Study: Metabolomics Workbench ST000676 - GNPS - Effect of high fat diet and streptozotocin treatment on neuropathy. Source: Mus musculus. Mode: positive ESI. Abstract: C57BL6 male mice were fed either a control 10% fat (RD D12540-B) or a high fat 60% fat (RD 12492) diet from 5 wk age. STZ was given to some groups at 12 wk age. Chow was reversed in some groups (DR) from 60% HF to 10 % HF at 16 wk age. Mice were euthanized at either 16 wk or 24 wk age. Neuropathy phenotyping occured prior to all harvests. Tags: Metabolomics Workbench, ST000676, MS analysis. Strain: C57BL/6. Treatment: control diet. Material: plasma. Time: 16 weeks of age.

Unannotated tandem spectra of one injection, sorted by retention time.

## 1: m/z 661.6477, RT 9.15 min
301.1404		9
346.3359		7
360.3485		6
383.1436		2
626.6098		100
644.6347		3
661.6440		21

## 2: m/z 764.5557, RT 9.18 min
88.1129		3
102.1274		11
184.0707		2
413.2548		2
579.5360		80
616.1750		19
617.1771		100
618.1893		3
663.4495		2
704.2886		3

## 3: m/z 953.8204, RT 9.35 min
149.0206		5
205.0854		9
279.1585		30
360.3499		6
640.6293		100
658.6388		3
675.6619		30

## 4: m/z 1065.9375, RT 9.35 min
149.0216		5
261.1465		2
279.1585		4
360.3530		3
391.2845		100
408.3108		6
640.6258		67
658.6377		5
675.6625		43
1048.8795		3
1065.9381		62

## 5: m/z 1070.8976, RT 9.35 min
413.2657		74
663.4569		3
680.6196		87
1070.8973		100

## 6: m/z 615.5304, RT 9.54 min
341.2968		1
555.1605		1
556.1752		2
557.1638		13
564.3387		1
580.3542		1
580.3815		1
580.5290		2
580.5526		1
598.3784		1
613.5452		1
613.5808		1
615.5309		100

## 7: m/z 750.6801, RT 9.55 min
88.1121		28
477.3990		2
549.4808		3
549.5068		2
577.5181		2
609.5165		2
617.1774		7
701.6960		1
715.6123		2
715.6597		1
715.7501		1
733.7555		1
748.1940		1
750.6711		100

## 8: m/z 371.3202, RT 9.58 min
59.0628		9
88.1182		2
101.0577		5
111.0453		3
129.0532		17
147.0604		6
164.9518		14
166.9505		32
182.9609		2
194.9533		2
241.1699		3
241.1843		6
259.1756		3
266.9731		6
268.2597		5
268.9734		100
354.3731		8
355.1213		3
371.3203		20

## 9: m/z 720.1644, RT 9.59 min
521.1462		4
579.5408		12
616.1680		24
617.1664		2
618.1781		9
618.2092		3
660.1391		85
674.2293		2
678.1503		16
685.6880		2
720.1659		100

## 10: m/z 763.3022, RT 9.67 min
616.1768		100
703.2896		2
763.3002		12

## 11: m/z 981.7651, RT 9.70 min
59.0625		2
221.0825		2
281.0504		5
282.0541		1
283.0506		1
341.0088		1
342.0158		1
355.0709		4
356.0747		1
357.0694		2
415.0374		1
429.0738		1
429.0899		3
430.0833		3
431.0848		4
503.1029		3
504.0984		2
505.0969		2
896.6722		2
921.6912		2
965.2660		1
981.7644		100

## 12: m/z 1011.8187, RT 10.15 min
59.0626		3
825.6859		1
825.7143		1
926.7298		27
928.7407		1
929.7474		3
951.6559		1
951.7337		14
953.7499		8
967.7230		2
967.7664		1
1011.8154		100

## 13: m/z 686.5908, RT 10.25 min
113.1329		2
149.0223		33
167.0329		8
205.0859		9
261.1476		5
279.1585		38
365.3191		5
367.3364		6
369.3512		44
391.2832		100
408.3027		3
686.5930		11

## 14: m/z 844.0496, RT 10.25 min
233.1933		5
523.4616		32
547.4693		81
549.4756		45
550.4685		24
571.4590		17
573.4800		100
577.5227		24
579.5359		25
786.5822		49
786.6078		39
825.8509		40
827.7136		70

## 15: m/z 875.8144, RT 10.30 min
262.2241		3
263.2332		4
550.4882		4
551.4957		4
573.4852		6
574.4900		28
575.4949		58
576.5016		81
577.5095		91
578.5139		100
579.5246		29
580.5271		23
599.5005		6
600.5064		33
601.5103		72
602.5144		75
603.5240		32
604.5276		31
840.7398		11
857.7557		3
858.7533		83
872.9862		5

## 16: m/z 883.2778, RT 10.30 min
544.4764		7
548.4689		3
578.8162		12
579.7929		4
579.8297		17
580.8351		13
581.8326		10
599.5186		5
600.4930		16
601.5161		13
603.5151		13
610.8599		8
610.8951		6
611.8929		7
612.8697		5
612.8987		5
627.5367		4
864.7314		11
865.7549		3
865.7836		6
880.7388		4
883.2822		100

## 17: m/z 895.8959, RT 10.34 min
88.1134		4
239.2395		4
311.2339		10
313.2779		4
549.4805		11
550.4865		19
551.5041		100
574.4858		5
575.5031		10
576.5168		4
577.5223		8
579.5253		4
591.8148		4
592.8196		5
592.8440		4
593.8337		5
609.8695		4
623.5027		51
830.6559		11
860.7067		14
878.7177		15
879.7457		16

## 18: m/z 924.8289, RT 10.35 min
311.2365		9
312.2398		9
339.2887		8
575.5002		14
577.5158		51
578.5190		92
579.5218		85
599.5002		13
601.5156		61
603.5319		17
623.5026		9
624.5042		27
625.5135		79
627.5316		58
629.5480		10
649.5174		9
650.5195		32
651.5239		43
653.5486		10
889.7601		14
907.7673		100
921.8408		9

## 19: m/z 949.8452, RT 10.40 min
265.2524		4
293.2254		5
311.2368		9
312.2399		5
339.2888		9
340.2917		5
601.5177		4
602.5211		7
603.5330		74
604.5360		100
625.5160		4
626.5212		8
627.5315		5
628.5359		9
648.5034		5
649.5174		29
650.5204		56
651.5293		3
652.5374		6
914.7618		4
932.7766		43
946.7636		5

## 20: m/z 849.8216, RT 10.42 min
237.2206		3
239.2361		3
263.2365		2
265.2527		4
266.2561		2
313.2731		3
549.4844		61
550.4876		82
551.5004		21
552.5047		35
575.4993		74
576.5033		100
577.5143		61
578.5177		85
603.5332		8
604.5355		19
832.7446		18
847.0589		6

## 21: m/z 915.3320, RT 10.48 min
609.8644		12
610.8699		67
611.8765		69
612.8824		53
613.8898		27
614.8945		4
912.4066		2
915.3287		100

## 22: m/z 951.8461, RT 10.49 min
313.2710		9
339.2811		17
340.2840		9
575.5007		8
576.5057		11
577.5170		61
578.5208		88
603.5328		23
604.5363		37
626.5182		7
628.5357		8
629.5460		11
630.5508		22
632.5649		9
651.5324		31
652.5359		70
654.5522		10
677.5476		25
678.5516		61
916.7761		9
934.7925		100
948.7784		7

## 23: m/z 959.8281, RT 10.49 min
59.0628		6
102.1285		100
103.0873		4
103.1317		11
612.8831		5
613.8887		5
956.8093		3

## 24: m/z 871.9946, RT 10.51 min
369.3541		54
369.3723		10
549.4919		13
573.4427		13
573.4716		46
574.4940		100
575.5035		73
576.4946		17
577.5074		22
598.4809		13
599.4789		22
599.5004		39
600.5094		18
601.5094		13
601.5330		7
784.5499		20
784.5922		8
853.8795		47
854.7174		50
854.7416		39

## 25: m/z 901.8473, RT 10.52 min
263.2364		6
265.2516		5
339.2884		7
340.2917		4
574.4885		5
575.5010		9
576.5041		16
577.5156		21
578.5186		33
599.5010		6
600.5035		13
601.5138		74
602.5176		100
603.5300		52
604.5323		70
627.5311		21
628.5344		39
629.5493		5
630.5504		11
866.7629		15
884.7720		70
898.9216		7

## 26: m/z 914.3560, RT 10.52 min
608.8559		10
609.8641		88
610.8707		100
611.8761		78
612.8824		45
613.8886		20
614.8923		3
911.4079		2

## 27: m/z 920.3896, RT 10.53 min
613.8895		35
614.8936		85
615.8968		100
616.9000		5

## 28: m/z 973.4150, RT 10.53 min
74.0994		5
88.1126		20
89.1161		5
102.1291		6
116.1459		3
601.5215		2
602.5194		2
603.5291		3
614.8996		3
615.8865		3
615.9102		2
627.5109		2
793.5555		2
848.5921		2
905.7513		42
906.7578		3
907.7502		2
907.7841		3
913.7724		2
931.7441		3
956.8268		2
973.4103		100

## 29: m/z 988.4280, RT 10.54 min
88.1133		12
89.1157		1
643.5668		1
906.7552		12
985.2777		1
988.4261		100

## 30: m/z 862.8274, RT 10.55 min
265.2524		2
549.4862		8
561.4847		3
563.5020		100
565.5192		12
575.5032		24
577.5176		82
589.5178		90
591.5330		19
603.5338		38
845.7587		9
860.0255		3

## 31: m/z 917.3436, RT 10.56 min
611.8777		5
612.8837		57
613.8903		33
614.8920		3
917.3423		100

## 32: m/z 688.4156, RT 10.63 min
149.1399		5
161.1325		5
243.2114		3
279.1656		2
369.3473		100
671.5467		3

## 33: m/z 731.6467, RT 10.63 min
59.0636		20
149.1295		1
184.0676		1
383.3565		12
384.3643		13
385.3712		26
386.3680		3
386.3898		5
409.3785		4
410.3757		1
410.3929		4
731.6440		100

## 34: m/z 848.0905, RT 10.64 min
121.1017		2
548.4893		19
549.4866		62
549.5198		9
550.4832		9
550.5162		2
551.5038		13
573.6792		3
574.4988		12
575.4992		100
575.5620		2
576.4935		4
576.5173		10
577.5188		72
578.5184		4
603.5360		5
761.5997		4
830.8466		5

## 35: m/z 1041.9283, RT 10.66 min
157.0963		1
182.0936		3
183.0764		5
243.2131		1
287.2709		1
287.2792		1
369.3504		39
671.5677		2
673.5396		1
673.5793		5
673.6063		2
881.7305		2
881.7772		2
882.7485		1
883.7578		8
907.7614		2
907.7863		3
981.7562		1
988.7470		1
1041.9331		100

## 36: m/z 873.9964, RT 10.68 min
265.2701		10
573.4918		34
574.4786		25
574.4976		22
575.4974		100
576.4979		82
577.5194		40
578.5115		9
599.4897		16
599.5094		10
600.5051		59
601.5062		52
601.5300		34
602.5260		33
603.5179		13
603.5444		22
758.5628		14
786.5705		14
786.5869		9
786.6154		14
856.7426		39
856.7847		10

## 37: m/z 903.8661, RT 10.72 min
265.2527		4
266.2565		2
339.2893		4
340.2929		2
575.5027		12
576.5071		19
577.5187		17
578.5214		28
601.5186		18
602.5221		34
603.5325		76
604.5357		100
605.5505		21
606.5510		36
629.5493		18
630.5532		36
631.5641		4
632.5688		8
868.7797		4
886.7930		29
900.9341		6

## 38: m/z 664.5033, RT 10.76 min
161.1311		3
369.3499		100
377.2512		3
495.2656		4
496.2598		3
496.2695		4
552.3210		4
552.3431		5
608.3903		10
629.5240		12
629.5623		6
646.5677		7
647.5107		3
647.5353		10
647.5616		4

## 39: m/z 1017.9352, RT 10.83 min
369.3511		32
647.5641		1
649.5815		1
737.6943		1
935.8000		6
959.8049		7
1017.9366		100

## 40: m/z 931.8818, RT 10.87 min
265.2533		3
575.5043		3
576.5048		6
603.5335		57
604.5370		78
630.5526		4
631.5648		72
632.5682		100
634.5867		3
658.5845		4
659.5907		3
660.6019		6
896.8101		3
914.8252		25
928.8726		5

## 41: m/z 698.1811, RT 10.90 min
329.2443		2
330.2428		2
521.1327		9
594.1706		20
638.1537		100
656.1467		3
656.1738		11
698.1758		62

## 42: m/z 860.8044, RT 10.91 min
537.5211		4
559.4865		4
559.5120		4
561.5221		10
563.5367		18
565.5560		52
573.4816		8
575.4980		2
587.5327		24
589.5375		4
589.5589		3
601.5092		4
601.5304		4
603.5334		4
615.5620		2
825.7587		2
843.7538		4
843.7783		7
843.8039		2
843.8313		2
857.9987		2
860.7974		100

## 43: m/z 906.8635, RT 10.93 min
575.5020		6
576.5033		17
577.5114		34
578.5199		42
579.5242		40
603.5317		11
604.5361		43
605.5421		70
606.5504		81
607.5549		100
608.5702		12
609.5660		18
631.5613		13
632.5660		46
633.5705		61
634.5861		6
635.5844		8
889.8080		11

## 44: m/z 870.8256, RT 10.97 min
579.5375		2
580.5338		13
581.5411		31
582.5437		42
583.5456		27
870.8280		100

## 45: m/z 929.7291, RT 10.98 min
601.4998		1
601.5297		1
602.5186		2
603.5387		2
604.5346		2
606.5576		1
629.5478		2
630.5535		4
631.5638		1
632.5453		1
632.5696		1
656.5683		1
864.6215		1
871.7672		25
894.6508		1
912.7980		1
926.7709		1
929.7280		100

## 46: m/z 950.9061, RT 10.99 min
102.1279		20
577.5221		1
603.5308		1
605.5510		1
872.7711		1
950.9020		100

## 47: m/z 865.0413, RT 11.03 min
561.5289		5
562.5314		11
563.5352		37
564.5413		74
565.5469		100
566.5594		85
567.5616		92
575.5011		3
576.5046		14
577.5125		19
579.5291		3
589.5569		13
590.5582		41
591.5618		54
592.5762		16
593.5771		24
603.5389		3
604.5317		10
605.5412		16
619.6042		2
847.8014		42

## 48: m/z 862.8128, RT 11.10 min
561.5236		9
563.5385		11
565.5531		75
575.5030		12
589.5517		40
591.5715		8
593.5909		2
603.5328		5
617.5864		2
845.7969		10
862.8163		100

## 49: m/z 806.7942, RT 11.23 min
184.0713		25
505.4948		6
507.5131		8
533.5262		56
535.5415		48
547.5554		4
561.5542		7
561.5760		3
563.5869		5
579.5027		2
623.4778		2
623.5076		4
747.4331		2
747.4987		2
757.7964		2
771.7853		2
788.8388		2
789.5109		3
789.6814		3
789.7499		4
789.7849		6
806.7904		100

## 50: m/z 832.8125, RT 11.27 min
184.0746		1
263.2354		3
533.5247		5
533.8370		3
535.5406		58
559.5432		34
561.5414		2
561.5683		4
649.5343		2
815.7861		3
815.8464		3
832.8099		100

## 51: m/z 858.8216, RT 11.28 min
97.1009		1
265.2471		1
535.5403		3
557.5259		2
559.5427		15
561.5555		28
563.5763		8
585.5632		5
587.5783		2
793.5925		1
841.7948		7
858.8207		100

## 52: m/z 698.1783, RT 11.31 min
521.1378		10
594.1684		17
638.1578		100
656.1711		13
698.1805		64

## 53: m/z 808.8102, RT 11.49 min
184.0726		6
535.5452		100
563.5605		3
563.5872		3
625.5159		5
721.4937		2
748.9436		2
749.5120		6
773.6133		3
791.6584		2
791.8016		2
808.8118		94

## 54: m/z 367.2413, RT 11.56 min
88.1132		100
89.1162		33

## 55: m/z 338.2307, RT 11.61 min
59.0618		100
60.0643		13
60.0833		36
88.1133		9
101.0601		2
149.0225		7
157.1125		3
195.0007		4
205.0762		4
256.2688		4
278.8977		3
278.9779		2
279.1006		6
279.1586		10
279.1718		4
280.0941		5
280.1767		2
303.3203		2
321.1690		9
321.2376		5
321.2606		4
321.3179		10

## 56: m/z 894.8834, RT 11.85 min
551.5044		4
565.5513		4
579.5345		11
593.5850		52
607.5666		3
621.6175		100
649.6536		4
859.7016		2
877.8599		18
894.8770		99

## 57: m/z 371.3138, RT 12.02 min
59.0627		13
88.1123		10
101.0607		7
102.1286		3
105.0280		3
111.0441		13
129.0543		37
147.0651		10
164.9534		5
166.9520		33
226.9903		5
241.1786		9
244.9885		5
259.1898		12
266.9795		10
268.9769		100
303.1439		3
354.3390		6
354.3767		8
355.1098		5
355.2138		3
371.3187		73

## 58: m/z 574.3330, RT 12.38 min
149.0221		42
205.0852		34
279.1584		100
296.1855		4
574.3376		6
